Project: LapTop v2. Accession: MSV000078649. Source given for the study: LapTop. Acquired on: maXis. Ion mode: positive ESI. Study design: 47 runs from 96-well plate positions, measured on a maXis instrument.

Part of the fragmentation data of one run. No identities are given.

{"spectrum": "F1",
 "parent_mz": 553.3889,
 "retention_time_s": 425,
 "masses": [57.9729, 134.1082, 151.1136, 173.0929, 209.0786, 452.3103, 507.3690, 508.3797, 509.3163, 510.3250, 550.3847, 550.6294, 551.3575, 551.3921],
 "heights": [43, 43, 38, 38, 64, 35, 100, 42, 61, 57, 50, 56, 85, 70]}

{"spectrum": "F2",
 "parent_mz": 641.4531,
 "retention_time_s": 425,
 "masses": [161.1318, 317.1700, 345.1967, 365.1366, 454.2749, 455.3518, 522.3439, 541.3316, 541.4103, 637.4053, 638.4338, 639.3641, 639.4113, 639.4516],
 "heights": [40, 37, 46, 35, 47, 54, 33, 42, 32, 36, 50, 53, 100, 65]}

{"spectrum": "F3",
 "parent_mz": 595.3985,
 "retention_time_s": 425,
 "masses": [169.9806, 171.1285, 233.0778, 275.1456, 283.1560, 303.1670, 305.1924, 311.3093, 336.2742, 381.3528, 477.9159, 520.3664, 533.3776, 593.4050],
 "heights": [32, 31, 43, 33, 32, 31, 31, 33, 30, 30, 30, 42, 33, 100]}

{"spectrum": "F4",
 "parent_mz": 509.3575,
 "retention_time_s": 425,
 "masses": [106.0868, 133.0625, 149.1017, 166.1011, 171.1104, 191.0771, 287.2162, 297.1792, 299.1227, 314.2672, 444.1681, 469.3213, 507.3247, 507.3515],
 "heights": [46, 42, 42, 42, 44, 43, 42, 43, 42, 53, 42, 42, 68, 100]}

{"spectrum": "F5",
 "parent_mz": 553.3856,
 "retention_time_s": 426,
 "masses": [103.0548, 128.0682, 149.0911, 259.1208, 313.2701, 491.3668, 507.3604, 508.3694, 510.3313, 521.3804, 535.3519, 535.8953, 550.3842, 551.3878],
 "heights": [64, 44, 40, 41, 56, 100, 94, 60, 41, 86, 44, 44, 46, 94]}

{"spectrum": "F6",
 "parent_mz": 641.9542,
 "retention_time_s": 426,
 "masses": [171.1051, 319.2133, 343.1835, 347.2195, 365.1331, 408.3378, 537.4478, 606.3962, 606.8889, 621.4579, 627.4139, 638.4460, 639.4055, 639.4517],
 "heights": [76, 63, 50, 54, 54, 52, 49, 68, 50, 50, 71, 64, 89, 100]}

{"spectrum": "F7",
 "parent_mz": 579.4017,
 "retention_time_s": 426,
 "masses": [105.0684, 105.0896, 149.0553, 162.1067, 191.1156, 194.0961, 245.0281, 269.1294, 312.1942, 333.2327, 397.3341, 576.3642, 576.4110, 577.4047],
 "heights": [16, 20, 19, 16, 16, 15, 21, 15, 16, 22, 22, 24, 22, 100]}

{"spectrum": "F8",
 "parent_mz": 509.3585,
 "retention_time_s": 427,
 "masses": [113.0607, 129.1733, 161.1460, 167.0739, 197.0778, 198.1174, 209.0373, 239.2324, 253.1039, 313.2729, 314.2802, 326.0874, 463.3564, 507.3652],
 "heights": [24, 24, 26, 24, 50, 27, 24, 33, 24, 100, 35, 23, 30, 28]}

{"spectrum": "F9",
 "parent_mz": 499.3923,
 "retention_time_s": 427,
 "masses": [107.0877, 133.1026, 147.1137, 159.1167, 175.1492, 187.1485, 189.1645, 189.1933, 191.1799, 203.1833, 243.2136, 379.3294, 439.3510, 497.3448],
 "heights": [28, 36, 29, 26, 98, 22, 100, 25, 29, 28, 22, 27, 25, 31]}

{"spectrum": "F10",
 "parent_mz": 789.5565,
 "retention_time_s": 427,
 "masses": [184.0768, 414.8372, 449.3212, 507.2775, 508.2747, 551.3766, 561.3510, 697.1328, 723.4801, 785.5375, 786.0451, 787.0439, 787.4969, 787.5359],
 "heights": [59, 53, 58, 82, 66, 55, 66, 59, 62, 82, 100, 78, 78, 83]}

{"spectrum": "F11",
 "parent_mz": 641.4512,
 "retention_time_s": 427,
 "masses": [197.1361, 211.0944, 231.1402, 293.2192, 319.2268, 363.2486, 383.4608, 409.3252, 515.2623, 606.3860, 637.4130, 638.4089, 638.4577, 639.4506],
 "heights": [31, 30, 31, 39, 37, 36, 31, 30, 34, 42, 42, 44, 46, 100]}

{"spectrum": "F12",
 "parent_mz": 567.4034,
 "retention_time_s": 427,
 "masses": [119.0509, 137.1350, 151.0721, 161.1082, 167.9489, 187.1147, 203.0998, 289.1472, 291.1967, 333.2037, 365.1488, 508.3431, 564.3915, 565.3781],
 "heights": [50, 63, 68, 63, 54, 48, 45, 50, 46, 54, 49, 56, 54, 100]}
